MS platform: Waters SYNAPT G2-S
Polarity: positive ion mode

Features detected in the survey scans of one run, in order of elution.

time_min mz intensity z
9.52 373.232 2.5e3 -
9.52 557.093 2.1e3 -
9.52 735.521 2.0e3 1
9.52 558.095 1.2e3 -
9.52 443.218 1.2e3 -
9.52 536.165 1.2e3 -
9.52 351.251 1.0e3 -
9.52 207.111 8.1e2 -
9.52 319.261 6.9e2 -
9.52 621.273 4.7e2 -
9.52 104.071 4.5e2 -
9.52 151.098 4.2e2 -
9.52 339.157 3.7e2 -
9.52 242.848 3.6e2 -
9.52 251.125 3.6e2 -
9.52 685.434 2.7e2 -
9.58 427.302 1.7e3 -
9.58 663.470 1.7e3 -
9.58 707.489 1.2e3 -
9.58 339.250 1.2e3 -
9.58 679.439 1.1e3 -
9.58 691.491 7.0e2 -
9.58 467.298 6.8e2 -
9.58 421.235 6.4e2 -
9.58 138.056 5.2e2 -
9.58 302.078 4.5e2 -
9.58 162.112 3.9e2 -
9.58 229.157 3.1e2 -
9.58 180.113 3.1e2 -
9.64 425.287 3.6e3 -
9.64 166.085 1.8e3 1
9.64 429.317 1.0e3 -
9.64 182.058 9.3e2 -
9.64 421.231 6.9e2 -
9.64 301.165 6.4e2 -
9.64 664.520 6.4e2 -
9.64 705.531 6.1e2 -
9.64 430.387 6.0e2 -
9.64 137.072 5.6e2 -
9.64 415.279 5.6e2 -
